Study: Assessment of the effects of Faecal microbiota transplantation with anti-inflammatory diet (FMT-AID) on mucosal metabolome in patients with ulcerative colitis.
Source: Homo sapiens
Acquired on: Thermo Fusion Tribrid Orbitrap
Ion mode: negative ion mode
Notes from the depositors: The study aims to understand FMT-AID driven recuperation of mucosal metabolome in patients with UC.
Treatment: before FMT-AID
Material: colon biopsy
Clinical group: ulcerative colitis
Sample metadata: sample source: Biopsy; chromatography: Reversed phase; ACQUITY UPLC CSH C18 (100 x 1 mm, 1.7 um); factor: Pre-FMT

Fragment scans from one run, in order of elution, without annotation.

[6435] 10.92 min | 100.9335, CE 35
strong (>30%): 100.9330
medium (5-30%): 63.9054 73.0037 86.9672

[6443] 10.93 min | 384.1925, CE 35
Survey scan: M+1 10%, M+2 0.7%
strong (>30%): 116.9279 384.1902
medium (5-30%): 84.9382 85.9383 99.9253 100.9331 101.9331 117.9280 340.2005
weak (<5%): 100.9254 254.2563 322.1899 366.1798

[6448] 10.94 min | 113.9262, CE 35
strong (>30%): 97.9308 113.9256
weak (<5%): 53.0236 62.0244 64.9134 72.9737 75.0698 81.9360

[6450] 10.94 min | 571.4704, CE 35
strong (>30%): 152.9951 241.0107 255.2320 306.2509 503.2953 571.4692
medium (5-30%): 78.9584 100.9329 130.9436 305.2473 315.0473 391.2221 525.3271 525.5053

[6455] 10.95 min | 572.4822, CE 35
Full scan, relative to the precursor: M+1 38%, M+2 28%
strong (>30%): 572.4797
medium (5-30%): 152.9952
weak (<5%): 78.9584 100.9330 237.2219 241.0114 255.2320 256.2355 280.2640 305.2486 306.2502 307.2537 504.3001 536.5024

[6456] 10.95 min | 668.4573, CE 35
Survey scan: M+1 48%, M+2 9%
strong (>30%): 100.9331 130.9436

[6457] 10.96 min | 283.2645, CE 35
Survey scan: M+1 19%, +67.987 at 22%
strong (>30%): 283.2631
weak (<5%): 183.0113

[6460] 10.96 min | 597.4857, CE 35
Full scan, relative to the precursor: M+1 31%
strong (>30%): 61.9879
weak (<5%): 152.9950 281.2478

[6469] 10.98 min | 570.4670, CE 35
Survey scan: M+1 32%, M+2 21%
strong (>30%): 305.2473 502.2916 524.4979 570.4637
medium (5-30%): 152.9950 280.2638
weak (<5%): 61.9877 78.9583 214.0479 281.2662 312.2534 392.2346 524.3311 534.4875

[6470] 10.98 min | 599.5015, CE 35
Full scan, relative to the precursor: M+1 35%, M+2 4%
strong (>30%): 61.9879 553.5010
weak (<5%): 225.2214 226.2248 283.2631 505.4802

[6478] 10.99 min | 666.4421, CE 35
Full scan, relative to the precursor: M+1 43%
strong (>30%): 100.9331 130.9435
medium (5-30%): 98.9386 128.9491

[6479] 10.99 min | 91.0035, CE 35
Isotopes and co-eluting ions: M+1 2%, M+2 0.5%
strong (>30%): 58.3703 66.0221 67.0253 69.7258 71.2759 88.7068

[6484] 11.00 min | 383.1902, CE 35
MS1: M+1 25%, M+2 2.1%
strong (>30%): 116.9278 383.1880
medium (5-30%): 84.9382 99.9252 100.9330 339.1983
weak (<5%): 115.9201 253.2528 321.1879

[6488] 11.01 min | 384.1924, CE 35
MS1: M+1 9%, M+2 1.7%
strong (>30%): 116.9279 384.1902
medium (5-30%): 84.9382 85.9382 99.9252 100.9330 101.9332 117.9280 340.2005
weak (<5%): 100.9254 322.1904 366.1791

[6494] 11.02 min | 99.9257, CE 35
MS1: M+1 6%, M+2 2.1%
strong (>30%): 99.9252
medium (5-30%): 57.8353 62.5599 71.7567 73.2195

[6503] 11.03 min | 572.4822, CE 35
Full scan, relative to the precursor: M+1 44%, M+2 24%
strong (>30%): 572.4797
medium (5-30%): 78.9586 152.9949 255.2322 256.2359
weak (<5%): 84.8795 100.9332 128.8469 241.0112 280.2649 360.3120 434.9243 492.7597 536.5046

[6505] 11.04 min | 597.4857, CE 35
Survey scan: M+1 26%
strong (>30%): 61.9879
medium (5-30%): 152.9949 281.2477 551.5247
weak (<5%): 241.0110

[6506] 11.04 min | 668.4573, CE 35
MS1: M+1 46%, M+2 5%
strong (>30%): 100.9331 130.9435
weak (<5%): 101.9331

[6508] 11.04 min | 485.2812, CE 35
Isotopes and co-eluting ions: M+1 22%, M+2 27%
strong (>30%): 100.9330 116.9279 441.3355 485.2774
medium (5-30%): 96.9594 197.0212 255.2316 256.2351 257.2380
weak (<5%): 53.9245 78.9584 152.9949 281.2473 441.3012

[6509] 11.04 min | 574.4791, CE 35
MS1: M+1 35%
strong (>30%): 61.9879
medium (5-30%): 84.8725 152.9949 266.7843 353.1698 365.2355 516.2886

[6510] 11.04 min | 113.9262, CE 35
strong (>30%): 97.9307 113.9255
weak (<5%): 62.0887

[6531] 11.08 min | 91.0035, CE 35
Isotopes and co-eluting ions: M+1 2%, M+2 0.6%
strong (>30%): 55.2538 61.6184 62.1476 71.7749 72.9821 73.3272 82.0393

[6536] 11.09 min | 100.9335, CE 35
strong (>30%): 100.9329
medium (5-30%): 83.9301

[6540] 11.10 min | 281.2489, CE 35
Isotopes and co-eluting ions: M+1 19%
strong (>30%): 281.2474
weak (<5%): 96.9597

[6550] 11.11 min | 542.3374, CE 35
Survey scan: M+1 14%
strong (>30%): 255.2319 256.2353 257.2381 482.3136
medium (5-30%): 224.0683 480.3081 481.3109
weak (<5%): 78.9585 225.0719 226.0725 542.3344

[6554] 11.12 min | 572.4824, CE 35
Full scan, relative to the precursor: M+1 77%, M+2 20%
strong (>30%): 152.9951 572.4794
medium (5-30%): 61.9878 78.9585 241.0108 255.2317 256.2353 485.2661
weak (<5%): 100.9330 229.1943 335.9977 426.0255 466.4909 467.2008

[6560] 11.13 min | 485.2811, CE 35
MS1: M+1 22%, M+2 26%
strong (>30%): 100.9330 116.9279 441.3355 485.2768
medium (5-30%): 53.9245 96.9596 112.9850 255.2321 256.2347 257.2386 281.2473 349.2342
weak (<5%): 197.0208 409.3095

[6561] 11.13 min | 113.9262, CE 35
strong (>30%): 97.9308 113.9256
weak (<5%): 79.0190 81.9356

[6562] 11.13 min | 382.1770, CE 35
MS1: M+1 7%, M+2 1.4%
strong (>30%): 116.9278 382.1745
medium (5-30%): 84.9381 85.9383 99.9252 100.9253 100.9330 101.9332 117.9280 338.1848
weak (<5%): 83.9302 297.1517 320.1743 364.1641

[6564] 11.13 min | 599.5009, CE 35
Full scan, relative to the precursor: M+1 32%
strong (>30%): 61.9879 553.5010
medium (5-30%): 152.9950 225.2216 226.2246 283.2632
weak (<5%): 241.0109 253.2163 268.2637 271.2273 296.2581 297.2616 505.4802 552.4978

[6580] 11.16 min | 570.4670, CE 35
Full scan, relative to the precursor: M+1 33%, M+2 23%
strong (>30%): 61.9879 152.9951 305.2479 524.4995 570.4640
medium (5-30%): 78.9585 86.1156 101.9592 334.0149 379.1003 391.2310 392.2344 502.2920 524.3311

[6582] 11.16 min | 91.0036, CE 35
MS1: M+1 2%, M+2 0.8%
strong (>30%): 51.3373 52.3729 68.6789 69.9157 70.0345 73.5244 74.4269 75.4249 78.9795 80.7026

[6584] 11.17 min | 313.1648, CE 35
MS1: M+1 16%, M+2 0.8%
strong (>30%): 185.0071 313.1639
medium (5-30%): 184.0148 185.0161 269.0016
weak (<5%): 171.9992 183.0114 186.0152 186.0233 199.0229 213.0117 241.0065 285.2423

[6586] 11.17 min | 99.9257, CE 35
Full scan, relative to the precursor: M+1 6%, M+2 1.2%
strong (>30%): 99.9252
medium (5-30%): 57.3312 69.4193 78.5809 80.0828 84.4531

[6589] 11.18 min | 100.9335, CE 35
strong (>30%): 100.9328
medium (5-30%): 63.0064 81.0662 83.9302

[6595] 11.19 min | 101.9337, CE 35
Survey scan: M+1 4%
strong (>30%): 50.5447 50.9548 56.8485 56.9391 57.8089 77.6269 90.0880 92.7051

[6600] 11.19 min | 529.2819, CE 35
strong (>30%): 332.2664
medium (5-30%): 331.2631
weak (<5%): 78.9585 140.0111 214.0477 288.2767

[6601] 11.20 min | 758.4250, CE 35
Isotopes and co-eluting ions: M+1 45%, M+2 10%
strong (>30%): 61.9879
weak (<5%): 295.2262

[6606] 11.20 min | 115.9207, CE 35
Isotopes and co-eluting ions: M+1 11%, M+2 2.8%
strong (>30%): 99.9252 115.9200

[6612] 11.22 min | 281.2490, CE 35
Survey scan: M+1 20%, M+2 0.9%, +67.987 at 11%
strong (>30%): 281.2473
weak (<5%): 96.9594

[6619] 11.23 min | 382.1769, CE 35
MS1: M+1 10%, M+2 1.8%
strong (>30%): 116.9279 382.1745
medium (5-30%): 84.9382 85.9383 99.9252 100.9254 100.9330 101.9332 117.9280 338.1854
weak (<5%): 297.1517 320.1737 336.3329 364.1643

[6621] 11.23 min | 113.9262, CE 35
strong (>30%): 97.9308 113.9256
weak (<5%): 72.9312 83.9903 99.1115

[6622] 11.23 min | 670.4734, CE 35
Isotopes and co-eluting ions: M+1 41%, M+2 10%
strong (>30%): 100.9331 130.9435

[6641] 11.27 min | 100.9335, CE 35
strong (>30%): 100.9329
medium (5-30%): 83.9301

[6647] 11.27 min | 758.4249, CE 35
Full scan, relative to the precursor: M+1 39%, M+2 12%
strong (>30%): 61.9879
medium (5-30%): 295.2263

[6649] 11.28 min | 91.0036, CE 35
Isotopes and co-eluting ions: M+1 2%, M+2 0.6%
strong (>30%): 50.3049 53.4742 54.7978 58.5609 63.2689 68.4777 71.8311 78.8706 81.4229 87.4894

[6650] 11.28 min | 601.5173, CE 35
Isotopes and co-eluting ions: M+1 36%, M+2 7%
strong (>30%): 61.9879
weak (<5%): 555.5151

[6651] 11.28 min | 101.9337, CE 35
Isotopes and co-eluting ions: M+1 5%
strong (>30%): 51.4609 64.0904 65.7914 83.2031 88.7887

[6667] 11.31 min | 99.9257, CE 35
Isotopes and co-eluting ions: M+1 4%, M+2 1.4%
strong (>30%): 99.9252
medium (5-30%): 54.0411 75.9692 76.0251 83.1130 89.1052 90.0429

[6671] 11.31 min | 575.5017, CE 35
strong (>30%): 575.4981
medium (5-30%): 61.9878 78.9584 79.9418 100.9328 215.0815 243.0618 279.2318 456.8641 463.3869 505.5459 507.2681 557.4554
weak (<5%): 108.0819

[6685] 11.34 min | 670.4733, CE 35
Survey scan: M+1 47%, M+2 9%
strong (>30%): 100.9331 130.9435

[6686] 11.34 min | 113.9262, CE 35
strong (>30%): 97.9307 113.9256
weak (<5%): 51.1428 53.4831 54.4219 61.1324 61.7872 68.5887 72.7507 101.3978

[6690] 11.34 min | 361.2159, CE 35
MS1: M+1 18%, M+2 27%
strong (>30%): 61.9878 108.0346 109.9713 129.0401 139.1798 148.8125 270.9969 293.1773 297.2421

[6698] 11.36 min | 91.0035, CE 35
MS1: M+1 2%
strong (>30%): 53.1700 58.4712 59.3638 76.3922 79.3750 80.2987 82.1971 84.1223

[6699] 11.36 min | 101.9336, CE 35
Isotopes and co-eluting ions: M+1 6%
strong (>30%): 51.3010 56.3222 62.5407 69.6703 73.7484 76.0375 78.9945 96.4882

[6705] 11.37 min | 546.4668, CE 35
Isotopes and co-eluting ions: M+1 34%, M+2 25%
strong (>30%): 281.2474 478.2920
medium (5-30%): 78.9585 140.0111 152.9950 196.0371 546.4598
weak (<5%): 349.2742 349.3466

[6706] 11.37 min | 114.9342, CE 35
strong (>30%): 97.9308 114.9334
medium (5-30%): 50.9071 56.8938

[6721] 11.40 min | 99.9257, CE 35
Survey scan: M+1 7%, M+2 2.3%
strong (>30%): 99.9252
medium (5-30%): 52.7609 60.8080 88.5075 89.5575 92.6801 96.1565

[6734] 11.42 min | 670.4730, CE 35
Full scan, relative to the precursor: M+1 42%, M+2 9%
strong (>30%): 100.9331 130.9435

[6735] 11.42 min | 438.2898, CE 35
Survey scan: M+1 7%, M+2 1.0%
strong (>30%): 78.9585 438.2876
medium (5-30%): 80.9628 140.0111 196.0371 197.0408 198.0414 239.2375 240.2404 241.2436
weak (<5%): 116.9279 141.0143 142.0153 377.2350

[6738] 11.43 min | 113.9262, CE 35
strong (>30%): 97.9308 113.9256
weak (<5%): 50.9479 76.9312

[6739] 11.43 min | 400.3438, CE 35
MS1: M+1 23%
strong (>30%): 97.9307 98.9386 114.9333 332.2664
medium (5-30%): 124.1145 168.9853 220.0816 225.2307 242.8483 272.9962 299.7433

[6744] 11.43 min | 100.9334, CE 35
strong (>30%): 65.4877 100.9329
medium (5-30%): 53.0364 56.6204 62.0448 66.5862 86.7517

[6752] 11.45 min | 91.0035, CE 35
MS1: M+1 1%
strong (>30%): 52.0784 63.0451 76.0000 89.0294

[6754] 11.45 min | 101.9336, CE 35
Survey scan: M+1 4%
strong (>30%): 55.0801 61.8297 74.8378 74.9661 79.4509 83.1748 96.2052

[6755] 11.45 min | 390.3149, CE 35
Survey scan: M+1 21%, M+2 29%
strong (>30%): 57.0240 98.0148 376.8345

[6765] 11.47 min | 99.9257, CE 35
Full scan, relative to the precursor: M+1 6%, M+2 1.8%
strong (>30%): 99.9252
medium (5-30%): 59.7490 67.1529 72.6596 74.3541 79.3496 84.4109 86.0621

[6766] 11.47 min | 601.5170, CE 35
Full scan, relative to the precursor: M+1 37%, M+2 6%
strong (>30%): 61.9879 555.5164
medium (5-30%): 342.3002 343.3035
weak (<5%): 84.0449 89.0239 239.2375 240.2401 294.2795 310.2740 311.2781

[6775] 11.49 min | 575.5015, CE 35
strong (>30%): 279.2317 507.2703 575.4978
medium (5-30%): 53.9731 61.9877 64.0405 100.9329 130.9432 167.1407 490.3894

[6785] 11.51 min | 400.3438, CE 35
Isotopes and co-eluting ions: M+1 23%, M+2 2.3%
strong (>30%): 158.8173 201.0405 203.0609 309.2937 332.2663

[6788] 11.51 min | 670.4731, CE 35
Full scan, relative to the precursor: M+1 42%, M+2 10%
strong (>30%): 100.9331 130.9435
weak (<5%): 101.9332

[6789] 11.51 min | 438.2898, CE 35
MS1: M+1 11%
strong (>30%): 78.9585 438.2958
medium (5-30%): 140.0110 196.0372 377.2449
weak (<5%): 80.9627 116.9279 122.0003 142.0153 197.0408 198.0413 239.2373 240.2404 241.2435

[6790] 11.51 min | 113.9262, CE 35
strong (>30%): 97.9308 113.9255
medium (5-30%): 55.2167 74.6343
weak (<5%): 50.6143 51.2781 51.6775 57.5256 64.5384 68.3164 69.6365 70.1171 77.7266 95.3963

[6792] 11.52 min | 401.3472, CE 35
strong (>30%): 99.9252 100.9330 116.9279
medium (5-30%): 83.9303 84.9382 126.9485 365.1197 383.1301
weak (<5%): 112.9850 127.9563 128.9642 235.0055 253.0163 266.0253

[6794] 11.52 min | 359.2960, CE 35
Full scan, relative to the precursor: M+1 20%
strong (>30%): 269.0016 270.0095 284.0251 359.2941
medium (5-30%): 254.0146 285.0323 315.0431 328.0145
weak (<5%): 141.1757 148.8071 148.8177 241.0068 312.9911 329.0228

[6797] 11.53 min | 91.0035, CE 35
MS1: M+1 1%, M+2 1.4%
strong (>30%): 63.7177 64.4706 72.2710 87.3808

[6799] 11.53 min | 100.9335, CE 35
strong (>30%): 100.9329
medium (5-30%): 71.9968

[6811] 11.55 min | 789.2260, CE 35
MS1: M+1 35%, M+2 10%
strong (>30%): 100.9331 130.9435

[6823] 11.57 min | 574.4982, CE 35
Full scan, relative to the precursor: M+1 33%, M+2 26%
strong (>30%): 528.4140 574.4963
medium (5-30%): 61.9878 78.9584 87.0967 152.9950 173.9671 309.2779 388.3958 404.7362 438.2963 460.8198 462.2966 506.3553

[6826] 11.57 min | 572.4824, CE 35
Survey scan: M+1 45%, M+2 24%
strong (>30%): 152.9950 307.2630 436.2812 504.3071 572.4788
medium (5-30%): 78.9584 140.0109 196.0371 239.2372 255.2316 256.2356 352.0610 355.9179 504.2692

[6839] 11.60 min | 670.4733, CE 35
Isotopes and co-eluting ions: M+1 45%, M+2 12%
strong (>30%): 100.9331 130.9435
medium (5-30%): 101.9332
weak (<5%): 102.9314 131.9434

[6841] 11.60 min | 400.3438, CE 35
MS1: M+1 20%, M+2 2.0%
strong (>30%): 59.0681 84.9162 157.1944 190.0979 190.1078 200.9126 244.8886 388.0316

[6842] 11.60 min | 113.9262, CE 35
strong (>30%): 97.9307 113.9256
medium (5-30%): 60.0679 69.0440

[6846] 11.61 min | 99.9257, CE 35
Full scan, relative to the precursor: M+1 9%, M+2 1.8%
strong (>30%): 99.9253
medium (5-30%): 85.7817

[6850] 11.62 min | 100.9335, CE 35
strong (>30%): 59.4637 60.1909 66.5672 71.6462 72.1169 74.3241 76.9089 82.5791 83.9302 100.9330

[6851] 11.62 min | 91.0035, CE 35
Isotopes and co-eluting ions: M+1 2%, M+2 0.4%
strong (>30%): 56.9969 66.9178 75.9432

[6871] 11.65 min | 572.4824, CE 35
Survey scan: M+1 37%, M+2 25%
strong (>30%): 152.9951 572.4797
medium (5-30%): 78.9585 102.8973 196.0366 217.7728 241.0106 255.2319 256.2353 307.2628 335.1718 391.2218 436.2809 485.2678

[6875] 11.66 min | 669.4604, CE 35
strong (>30%): 100.9331 130.9435
medium (5-30%): 101.9332 131.9434

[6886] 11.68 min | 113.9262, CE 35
strong (>30%): 97.9308 113.9256
medium (5-30%): 61.3805 68.2085 69.7809 70.1586 75.5103 84.6483 89.4479 90.2810

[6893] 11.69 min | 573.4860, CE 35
strong (>30%): 152.9950 174.9554 437.2202 573.4817
medium (5-30%): 59.0671 61.9877 67.0556 78.9585 96.9595 113.0306 183.1735 351.8763

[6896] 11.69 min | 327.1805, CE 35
strong (>30%): 185.0072 299.2581 327.1800
medium (5-30%): 102.9481 146.9377 146.9604 174.9551 183.0111 184.0132 185.0161 281.2475
weak (<5%): 179.0702 186.0146 199.0063
